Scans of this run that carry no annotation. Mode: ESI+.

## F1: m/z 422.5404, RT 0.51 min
mz: [377.0178,149.0120,167.0239,246.9227,125.9939,376.4617,211.9062,219.9688,247.9281,351.9563,370.1033,296.9431,151.0036,307.9564,154.9083,386.0155,168.0297,227.2058,242.8938,100.9883,168.9739,226.0557,289.6827,373.9713,376.4306,377.2260,228.9110,267.9420,306.0644,185.0318,265.9926,333.0558,352.9630,204.9707,249.9267]
intensity: [999,804,311,274,214,214,167,163,163,158,158,153,144,144,139,135,130,130,130,125,125,121,121,121,116,116,112,112,112,107,107,107,107,102,102]

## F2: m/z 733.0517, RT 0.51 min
mz: [622.0273,644.0093,377.0165,623.0290,386.0233,602.0107,167.0263,650.0067,477.9876,645.0043,149.0143,308.6920,558.0196,131.0013,641.0078,223.0488,317.9948,376.7402,496.0027,415.9909,582.0196,667.3260,374.9755,644.0902,379.0156,247.9329,311.9501,540.0237,677.9556,151.0150,332.7880,333.9529,598.3946,202.9354,387.0153,650.5073]
intensity: [999,420,310,166,144,135,123,86,78,74,71,61,61,55,54,46,44,44,44,43,43,43,42,42,40,39,39,39,39,37,36,36,36,35,35,35]

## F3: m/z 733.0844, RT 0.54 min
mz: [622.0294,644.0118,377.0175,167.0221,602.0218,386.0239,397.0362,115.0365,149.0132,558.0172,539.9999,368.0952,377.2032,245.9388,329.3493,377.2485,415.9980,373.9652,623.0512,130.9994,499.9903,433.8369,444.9848,384.2126,165.0225,372.9747,376.7226,385.7138,688.9713,695.3550,393.9881,645.0191,591.7880,291.9342,601.4186,391.9910]
intensity: [999,728,341,219,157,127,118,116,101,93,87,65,64,62,60,60,60,59,59,57,57,55,55,54,52,52,52,52,52,52,51,49,47,46,46,44]

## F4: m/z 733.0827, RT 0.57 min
mz: [622.0335,644.0082,377.0202,130.9990,623.0413,539.9991,149.0127,602.0201,645.0134,167.0202,562.0035,415.9804,397.0247,640.9979,666.1348,269.9413,108.8597,379.9606,150.0162,381.3260,596.3973,386.0070,641.0504,414.7798,462.3412,527.8879,558.0147,358.9613,86.9754,185.0317,190.9769,248.9107,386.4351,457.9651,250.9067,313.9242]
intensity: [999,490,294,190,149,142,140,110,108,81,75,72,67,67,61,58,53,53,52,50,50,47,44,43,43,43,43,41,40,40,40,40,40,40,38,38]

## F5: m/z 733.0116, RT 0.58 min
mz: [622.0305,644.0123,377.0217,149.0129,602.0270,641.0194,393.9671,358.9786,501.9866,386.0178,167.0269,540.0046,623.0404,478.0143,641.5090,160.0130,507.3497,376.7066,267.9396,621.9468,308.9945,403.3965,119.0036,507.8635,530.7537,592.3517,317.9377,378.7409,243.9430,467.8960,621.8997,562.0177,131.0013,331.9476,422.4935,185.0306]
intensity: [999,573,366,202,133,103,97,81,78,74,72,67,67,62,60,58,57,55,53,53,51,51,50,50,50,50,48,48,46,46,46,44,42,42,42,41]

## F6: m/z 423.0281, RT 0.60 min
mz: [167.0237,149.0159,223.0538,377.0107,203.9294,376.4623,100.9893,246.9214,318.2815,187.0232,238.9776,268.9324,145.9263,387.0326,367.0778,376.9762,227.9861,285.8155,296.9056,150.0087,193.1902,328.9401,247.9335,207.9570,331.9545,331.2127,414.9792,201.9745,328.0034,393.9754,413.9806,229.9215,329.9774,227.9261,248.9183,278.8760]
intensity: [999,686,451,445,199,199,187,187,187,180,180,180,175,175,169,169,162,162,162,150,150,150,144,138,138,132,132,126,126,126,126,120,120,114,114,114]

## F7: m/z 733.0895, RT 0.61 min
mz: [622.0298,644.0145,377.0191,149.0123,602.0157,623.0440,376.4568,386.0092,542.0089,167.0202,130.9989,245.9410,223.0448,168.0242,540.0021,249.9041,376.7709,355.9550,372.2798,168.0043,270.9097,150.0178,229.9220,379.0082,395.9587,413.9676,270.9427,339.6593,462.8459,650.0282,423.0273,115.0185,376.6552,383.9772,641.0075,377.2518]
intensity: [999,731,465,204,167,135,98,91,79,77,64,64,60,58,58,51,50,48,48,47,47,45,45,45,45,44,42,42,42,42,41,40,40,40,37,35]

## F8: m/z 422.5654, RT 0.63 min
mz: [149.0123,167.0208,223.0492,243.9406,386.0217,377.0159,376.4546,365.9987,131.0024,247.9315,135.0230,264.9534,265.9788,258.9587,289.9403,82.9436,112.9909,270.9454,343.0385,376.3834,241.9471,245.9282,248.9778,376.7156,379.0092,328.9845,331.1263,272.9272,331.9431,359.2144,365.0396,222.9804,227.8974,312.9367,345.0019,387.2318]
intensity: [999,684,441,370,331,298,260,254,237,210,182,171,166,160,160,155,155,155,155,149,144,144,144,144,144,138,138,132,132,132,132,127,127,127,127,121]

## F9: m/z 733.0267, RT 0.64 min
mz: [622.0290,644.0051,377.0222,602.0247,645.0147,167.0225,558.0145,149.0129,131.0006,475.9818,376.6540,561.9952,379.4101,640.9968,623.0452,185.9539,385.9761,385.6641,499.9977,386.0322,183.9588,246.9345,397.0335,641.2094,519.9986,331.9558,371.9590,655.0168,351.9583,475.9499,148.8945,358.0195,376.7442,540.9737,542.5478,386.2387]
intensity: [999,421,269,197,126,104,94,89,83,64,61,59,58,58,53,49,49,46,46,45,43,43,43,43,42,39,39,39,37,37,36,36,36,36,36,33]

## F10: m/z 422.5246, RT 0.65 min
mz: [167.0206,149.0097,377.0242,386.0138,243.9452,376.6637,376.7045,131.0029,247.9333,378.4095,397.0287,254.9265,285.0588,413.9761,253.0107,168.0047,270.9209,388.0189,146.9829,380.9826,285.0195,310.9597,331.2141,151.0171,291.9346,271.0345,311.9343,381.1036,374.8286,415.9724,207.9567,229.8797,289.9348]
intensity: [999,630,492,469,453,430,338,323,307,292,284,261,261,261,238,215,215,207,200,200,184,184,184,177,177,169,169,169,161,161,154,154,154]

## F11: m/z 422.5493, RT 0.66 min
mz: [377.0181,167.0229,131.0045,149.0057,223.0468,386.0204,249.9070,328.9138,245.9381,385.9867,364.9406,289.9414,377.6985,151.0016,307.9898,313.9525,334.9195,403.3665,376.3953,354.2427,376.7248,328.9947,385.4620,206.9698,247.2448,378.0038,386.9132,169.0178,371.9715]
intensity: [999,408,343,343,278,266,242,219,207,207,195,189,189,177,171,171,171,171,160,154,154,148,148,142,142,142,142,130,130]

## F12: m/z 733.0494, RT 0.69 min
mz: [622.0298,644.0098,377.0172,167.0227,115.0357,623.0300,149.0094,542.0117,602.0280,131.0010,386.0216,645.0214,419.3170,351.8785,373.9778,423.0450,562.0248,643.9291,230.0484,540.0106,247.9256,563.0223,287.9544,347.8508,645.2359,269.9339,116.0409,561.9948,640.9990,316.9442,615.4285,220.9586,367.0111,547.2882,378.0247,644.9050]
intensity: [999,528,286,117,113,100,80,72,71,62,62,56,54,52,51,51,51,49,48,48,43,42,40,40,40,39,38,38,38,36,36,35,35,35,33,30]

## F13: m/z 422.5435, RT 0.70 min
mz: [149.0107,247.9334,168.0249,167.0254,377.0173,330.9818,245.9357,269.9452,376.7198,267.9506,347.8578,185.0294,386.0180,118.9854,317.9974,417.8811,208.9691,311.9681,328.0054,133.0874,168.0013,227.9278,328.9215,249.9234,385.9378,389.1960,161.9816,169.0465,190.9768,225.9645,248.9207,254.9259,375.2211,130.9943,393.9680,204.9745]
intensity: [999,948,764,683,560,500,357,347,347,326,316,306,306,296,296,296,285,285,285,265,265,265,265,255,255,255,245,245,245,245,245,245,245,224,224,214]

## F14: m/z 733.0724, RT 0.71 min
mz: [622.0227,644.0147,377.0173,131.0008,149.0111,645.0138,623.0215,167.0226,385.4761,376.7318,386.0216,376.4575,602.0283,540.0076,622.8889,643.5008,383.3720,677.9834,288.9297,373.9646,269.9454,500.0367,115.0422,375.9844,307.9917,349.9723,541.9657,241.9439,327.6669,541.9966,643.8985,650.5087,351.9310,621.6929,377.2170,415.9738]
intensity: [999,912,697,274,198,170,152,149,145,140,116,111,106,97,81,81,66,66,64,61,59,59,58,58,54,54,54,53,53,53,53,53,51,51,50,50]

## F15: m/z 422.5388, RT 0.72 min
mz: [149.0129,167.0221,377.0160,131.0030,386.0287,188.9799,318.2615,308.9343,385.9200,351.0382,385.9934,267.9447,269.9318,416.9433,266.9870,212.9374,274.9297,393.9737,207.9576,376.6602,228.9118,222.9536,166.9790,312.9327,375.7563,376.3342,265.9526,352.9399,150.0122,245.9376,346.9354,98.9773,207.9233,314.9803]
intensity: [999,959,731,570,543,329,275,241,241,235,235,228,228,228,221,208,208,208,201,201,194,188,181,181,181,181,174,174,168,168,168,161,161,161]

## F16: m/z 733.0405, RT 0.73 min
mz: [622.0341,644.0105,167.0248,386.0253,377.0169,131.0020,602.0255,149.0097,540.0076,376.7499,645.0164,115.0362,582.0081,623.0331,521.9898,562.0243,298.9985,379.0087,558.0135,621.9283,151.0108,501.9902,229.9264,387.0223,512.2330,540.4498,256.0366,539.9714,284.9783,290.9236,307.7143,475.9913,138.0159,377.8871,529.9037,623.0994]
intensity: [999,585,501,444,387,330,303,292,257,238,203,149,146,125,119,111,103,92,89,89,87,87,81,81,81,79,73,73,70,70,70,70,68,68,68,68]

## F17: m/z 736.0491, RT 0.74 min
mz: [622.0270,644.0101,377.0217,149.0117,623.0368,131.0014,386.0234,641.5002,602.0173,167.0225,276.9796,393.9697,645.0248,204.9804,247.9369,385.2079,541.9971,377.9785,422.5187,307.9979,169.0104,251.0520,289.9457,308.9198,357.4344,413.9667,540.0200,475.9835,355.7631,656.1463,98.9776,389.3415,259.9510,291.9372,391.9715,558.0273]
intensity: [999,444,357,351,235,177,177,137,129,125,112,102,96,89,87,85,83,73,73,69,66,64,64,62,62,62,62,58,56,56,54,54,52,52,52,50]

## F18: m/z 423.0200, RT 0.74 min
mz: [377.0264,167.0248,245.9466,355.1895,149.0093,245.9173,393.9679,273.9527,365.0277,229.0531,327.7073,395.9711,98.9723,204.9774,346.9064,254.9285,377.1555,387.9800,228.9136,311.9839,376.7384,223.0470,308.9622,256.9921,378.9174,329.1263,226.9290,284.9036,309.9443,316.9675,201.8638,331.9473,189.0186,324.8891]
intensity: [999,878,670,483,439,384,362,351,329,296,296,296,285,274,274,263,263,263,252,252,252,241,241,230,230,220,209,209,209,209,198,187,176,176]

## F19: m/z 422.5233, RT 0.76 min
mz: [167.0222,149.0118,131.0021,223.0522,269.9547,332.9501,330.8954,386.0087,337.9998,185.9547,326.9912,394.0360,329.9686,151.0144,222.9611,312.9542,190.9929,270.0023,331.9589,347.2383,102.9633,244.9227,272.9352,373.9531,168.9709,170.9852,172.9941,123.9389,185.0442,241.9453,324.9009,248.9161,309.9478,377.0208,331.1451,351.9598]
intensity: [999,570,466,377,348,289,266,266,252,237,229,229,207,200,200,200,192,192,192,192,185,185,178,178,170,170,170,163,155,141,141,133,133,133,126,126]

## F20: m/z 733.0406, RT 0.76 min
mz: [644.0099,622.0315,149.0125,377.0191,386.0215,602.0161,623.0273,131.0036,378.0163,376.6943,167.0257,376.4630,562.0066,645.0126,376.7700,376.7188,214.9552,650.0018,388.0299,395.9571,349.0087,385.4745,643.9127,376.0184,639.9664,492.9653,540.0091,643.9486,542.0059,361.8230,393.9679,397.0349,697.9883,438.9918,333.8962,422.9980]
intensity: [999,959,492,335,279,240,147,121,116,114,110,109,105,102,89,86,81,81,75,72,65,65,63,61,61,60,60,60,58,56,53,53,53,51,49,49]

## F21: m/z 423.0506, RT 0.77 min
mz: [131.0011,149.0121,386.0242,269.9343,376.4644,393.9748,299.6953,125.9894,331.9713,261.9653,320.2047,268.8967,223.0520,385.9770,411.9844,151.0144,327.9561,333.9500,90.8867,166.9773,346.9065,229.9289,327.9962,183.9495,204.9718,380.8521,395.9729,259.9492,308.9644,397.0306,332.9493,335.9514,374.9629,398.9532,285.9509,353.9648]
intensity: [999,714,441,424,346,223,218,195,195,190,184,173,167,162,162,151,151,145,140,134,134,128,128,123,123,123,123,117,117,117,112,112,112,112,106,106]

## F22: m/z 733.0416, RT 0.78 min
mz: [622.0277,644.0065,377.0180,131.0012,115.0361,167.0219,386.0220,623.0347,376.7201,243.8675,223.0459,602.0183,149.0137,540.0070,397.0338,386.0627,582.0325,477.9814,558.0021,356.9176,512.3748,358.0104,515.0125,519.8852,541.0035,376.3990,382.0871,379.8617,277.9839,373.9792,547.8436,603.0227,624.0373,370.9273,523.0297,640.9995]
intensity: [999,602,503,257,182,181,143,138,124,89,87,86,84,76,75,71,71,70,70,67,63,59,59,59,59,57,55,54,52,52,52,52,51,49,49,48]

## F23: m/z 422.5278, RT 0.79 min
mz: [377.0210,386.0229,149.0089,98.9765,167.0170,171.0090,265.9416,357.0224,179.9871,275.9975,312.9286,385.7485,322.9117,397.0289,194.9536,196.9245,238.9685,388.0653,209.0336,274.9267,330.0261,393.9752,314.8237,244.9327,112.9937,227.9249,414.9572,243.9144,289.9365,329.2370,366.9547,415.9694,168.0313,198.9805,233.9325,267.9232]
intensity: [999,437,429,414,363,296,289,289,281,266,244,237,229,229,222,222,222,222,207,207,207,207,200,192,185,185,185,178,178,178,178,178,170,163,163,163]

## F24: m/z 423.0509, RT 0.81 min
mz: [377.0175,167.0195,149.0112,247.9399,130.9990,185.0364,296.9955,386.0126,225.9646,328.0021,187.9520,265.9470,285.9463,223.0487,212.9151,249.0366,333.9528,185.9510,193.0338,228.8924,246.9127,279.9852,153.0078,288.9272,353.9435,364.0922,268.9357,270.9833,352.0212,216.9515,289.9373,349.9546,92.9842]
intensity: [999,697,500,395,296,296,265,228,204,204,185,185,185,173,166,166,166,160,160,160,160,160,154,154,154,142,130,130,130,117,117,111,105]

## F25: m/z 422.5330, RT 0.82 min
mz: [167.0226,149.0150,130.9969,386.0213,241.8204,86.9751,388.0247,397.0298,156.0362,336.4099,82.9812,376.7590,307.9984,100.9893,149.0755,125.9884,194.9708,244.9229,116.9820,200.9769,227.9233,349.0191,265.9458,289.9332,351.9611,394.9705,416.9612,162.9637,245.9328,266.0169,377.0154,269.9352,353.0182,413.9763]
intensity: [999,440,401,333,243,215,209,203,198,192,186,181,169,158,158,152,152,152,141,141,141,141,135,135,135,130,130,119,119,119,113,107,107,107]

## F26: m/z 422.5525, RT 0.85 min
mz: [131.0045,167.0227,377.0180,386.0232,397.0259,287.9430,373.9583,149.0106,332.1122,100.9894,354.9939,244.9313,274.1147,182.9670,318.9896,270.9505,134.9929,393.9734,376.2349,271.9354,291.0501,227.2059,248.9149,245.9303,367.8679,385.1631,385.9779,147.9542,238.1307,349.9691,413.9757,168.9467,267.9433,166.9827,301.1379,357.1805]
intensity: [999,742,686,541,380,312,251,240,234,212,201,195,195,190,179,167,156,156,151,145,145,134,134,128,128,128,128,123,123,123,117,112,112,106,106,106]

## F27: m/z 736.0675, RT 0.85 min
mz: [622.0325,644.0112,377.0146,149.0101,602.0181,115.0344,167.0222,131.0040,640.9921,644.9817,542.0044,623.0388,113.1097,296.9494,520.0033,348.0057,457.9766,165.9888,382.4642,643.9498,423.0410,269.9357,621.9648,86.0100,622.1514,241.7313,539.9599,645.0258,168.0270,510.9304,376.6772,540.0018,549.8127,698.9971,331.9570,422.4942]
intensity: [999,735,535,386,368,264,214,203,135,129,122,108,92,88,88,86,86,83,83,83,81,79,79,77,77,74,74,74,72,72,68,68,68,68,65,63]

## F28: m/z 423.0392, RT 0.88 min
mz: [377.0195,149.0119,131.0026,167.0251,376.4344,403.0414,223.0460,386.0177,312.9282,376.7210,150.0175,191.9543,98.9763,148.9102,351.9584,314.2044,327.9567,336.1777,269.9565,333.9497,374.9789,379.7340,394.9521,398.3348,228.2006,228.9743,349.9755,268.9205,352.9436,267.9438,287.9401,197.7663,376.1184,254.9283,296.8907]
intensity: [999,876,447,335,246,234,206,206,190,190,167,167,156,156,156,151,151,151,145,145,145,145,145,140,134,134,134,128,123,117,117,106,106,100,100]

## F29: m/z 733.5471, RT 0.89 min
mz: [622.0270,644.0088,377.0133,623.0318,149.0118,115.0336,130.9993,641.5046,167.0244,376.4576,641.0024,499.9880,423.0420,349.9641,542.0112,602.0185,540.0076,422.9683,457.9856,385.6835,386.0206,621.8464,350.9515,311.3377,397.0417,204.9779,253.1034,557.8754,646.0012,366.4081,583.0101,640.0012,658.9836,513.7174,705.1184,340.0118]
intensity: [999,575,372,231,228,183,174,144,120,89,87,85,80,78,78,78,70,67,67,63,63,63,61,59,59,57,57,54,54,52,52,50,50,48,48,46]

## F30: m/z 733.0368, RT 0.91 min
mz: [622.0268,377.0240,644.0142,167.0243,378.0192,623.0259,602.0113,149.0135,376.7473,131.0017,455.9861,540.0100,376.1679,397.0219,287.9335,386.0226,562.0058,386.4539,511.9644,684.7003,343.8505,116.0579,240.9209,600.4699,373.4588,385.4564,641.4999,645.0269,223.0461,423.0370,268.9218,370.8161,539.9369,541.0178,643.6420,169.0220]
intensity: [999,707,596,218,200,183,151,131,129,124,111,109,104,101,87,82,79,77,77,77,69,67,67,67,64,64,64,64,62,62,59,59,59,59,59,57]

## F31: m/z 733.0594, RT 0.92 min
mz: [622.0325,644.0122,377.0161,641.0095,623.0335,167.0252,131.0019,149.0091,376.7133,602.0129,158.8913,645.0378,540.0062,550.8360,479.9864,678.0060,331.7639,641.5086,159.0006,376.4155,423.0375,344.9405,385.4469,475.9897,378.8896,394.9477,379.0159,246.9218,394.9864,115.0404,304.9414,375.2142,518.0221,725.0078,337.9991,386.0239]
intensity: [999,497,325,310,232,219,202,172,130,121,106,104,96,89,83,83,81,77,72,72,72,70,70,70,68,68,66,64,60,57,57,57,57,57,55,55]

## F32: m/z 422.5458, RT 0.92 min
mz: [377.0159,131.0000,167.0216,149.0131,377.3813,327.9876,398.0509,134.9999,245.9353,289.9336,413.9815,378.0172,397.0230,276.9185,85.0629,241.9413,403.9518,285.9546,294.8860,345.0223,411.9747,293.9860,299.0276,305.1130,311.0030,314.9497,263.9453,307.0136,336.9529,352.9390,247.9281,247.9925,389.0327,292.9174,332.9379,223.0480]
intensity: [999,607,600,477,313,268,268,242,222,222,222,209,209,202,189,189,189,183,183,176,176,170,163,163,163,157,150,150,150,150,144,144,144,137,137,131]

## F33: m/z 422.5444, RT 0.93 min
mz: [377.0145,149.0130,267.9445,338.0109,130.9982,386.0208,223.0352,167.0220,230.9326,153.0004,332.9953,381.0394,206.9585,376.7604,345.6814,376.6655,245.9378,387.2719,409.8705,263.0851,137.0099,194.9747,269.8398,287.9605,324.9787,331.9511,352.9426,404.0052,351.9535,373.2000]
intensity: [999,870,601,518,453,444,351,324,305,296,296,287,268,259,250,250,240,240,240,231,213,213,185,185,185,176,176,176,166,148]

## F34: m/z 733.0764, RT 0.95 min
mz: [622.0269,149.0137,377.0168,644.0081,131.0021,386.0229,602.0172,115.0354,562.0133,623.0314,167.0249,270.9794,133.0030,154.1038,515.8476,621.9462,224.1348,376.7797,378.0221,645.0153,290.9363,411.9542,522.7679,455.9857,522.0435,166.9279,479.9907,207.8279,289.9454,333.9493,397.9669,268.9844,578.0259,625.0290,376.7156,385.4545]
intensity: [999,379,339,314,254,223,177,156,144,131,98,98,77,77,77,75,73,73,73,71,69,69,69,65,65,62,62,58,58,58,58,56,56,56,54,54]

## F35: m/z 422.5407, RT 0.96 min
mz: [377.0207,167.0218,386.0211,112.9894,397.0277,149.0110,312.9337,131.0049,185.9575,135.0010,228.9194,344.1219,315.0448,331.1367,344.9752,348.9431,135.1044,413.9810,364.9272,395.9620,397.9666,137.0111,150.0170,347.0066,357.2068,149.9773,254.9259,328.0155,241.9511,245.9364,256.0005,264.9384,373.9539,153.0070,287.9539,368.0515]
intensity: [999,439,328,285,285,256,232,198,179,174,174,164,154,154,154,150,130,130,125,121,121,116,116,116,116,106,106,106,101,97,97,97,97,92,92,92]

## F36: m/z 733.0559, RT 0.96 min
mz: [622.0281,644.0066,623.0318,149.0130,131.0013,377.0242,602.0212,386.0358,539.9972,167.0251,289.9403,477.9927,298.9909,641.0119,423.0383,185.0316,385.4615,267.9837,358.9806,478.9993,624.0275,582.0493,650.4910,381.0447,458.9766,639.9855,660.9390,150.0135,522.0012,678.0101,190.0353,333.9514,624.7504,148.9818,375.9606,582.0144]
intensity: [999,594,377,249,228,168,142,133,128,121,114,95,93,91,86,84,84,82,79,75,75,72,68,65,65,65,65,63,63,63,61,61,61,58,58,58]

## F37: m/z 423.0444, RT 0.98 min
mz: [149.0112,377.0125,167.0228,386.0225,287.9468,131.0010,381.9603,227.0813,185.0332,361.8692,376.4457,385.4729,281.9592,252.9338,307.0698,228.9106,352.8237,389.3926,398.0382,150.0140,207.0552,245.9301,292.9398,123.0108,208.9065,283.0316,381.9228,289.9522,289.9880,272.9115,383.2569,414.0529,265.9402,168.9709,225.0417,150.9834]
intensity: [999,947,400,392,370,348,326,296,266,266,244,244,237,229,222,215,200,200,200,192,192,192,192,185,185,185,185,170,163,155,155,148,141,133,133,118]

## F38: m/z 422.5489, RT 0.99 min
mz: [377.0186,149.0112,415.9756,243.9365,227.9258,167.0180,274.0009,309.9491,319.6676,285.9520,276.0282,406.2142,261.0027,100.9914,331.9524,229.9671,227.1960,316.9945,317.2204,393.9697,346.8935,163.0352,373.9819,221.9709,312.9637,252.9208,376.8383,388.0130,172.0159,329.0038,375.8464,131.0032,246.9209,307.1429,419.7736,266.9498]
intensity: [999,542,398,392,379,333,333,333,320,313,307,300,294,274,248,229,222,222,222,215,202,196,196,189,189,176,176,176,170,170,170,163,163,163,163,157]

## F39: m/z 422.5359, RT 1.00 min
mz: [131.0010,167.0249,149.0115,397.0216,377.0182,386.0225,381.9378,125.9937,331.9604,376.7868,260.1989,286.9909,396.0027,287.1286,352.9478,373.9559,391.9639,330.1194,376.7020,380.9363,86.9734,318.0049,185.9418,200.9377,265.9125,274.9256,212.1992,260.8699,273.0180,312.9370,413.9804,331.9193,391.0316,245.9367,254.9171,265.9413]
intensity: [999,793,659,628,484,443,433,330,309,288,278,278,278,268,268,268,268,258,258,258,247,247,237,237,237,237,227,227,227,227,227,216,216,206,206,206]

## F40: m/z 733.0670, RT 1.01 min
mz: [644.0123,622.0279,377.0153,149.0136,602.0289,623.0217,131.0020,540.0010,167.0253,247.9328,397.0182,423.0371,491.4097,264.9299,642.9952,645.0209,386.0162,467.1681,641.0135,268.9332,311.9561,393.9712,448.8454,382.6660,413.9648,196.9689,230.9301,290.0060,339.9763,582.0084,206.9607,348.9983,377.9319,378.2107,536.6726,98.9731]
intensity: [999,962,692,495,319,307,261,240,152,125,125,100,100,97,97,97,94,94,94,91,91,91,88,85,82,79,79,76,76,76,73,73,73,73,73,70]

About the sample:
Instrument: maXis
Study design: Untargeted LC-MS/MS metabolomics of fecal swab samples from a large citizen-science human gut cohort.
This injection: run type: blank
Project: AmericanGut3K dataset
MassIVE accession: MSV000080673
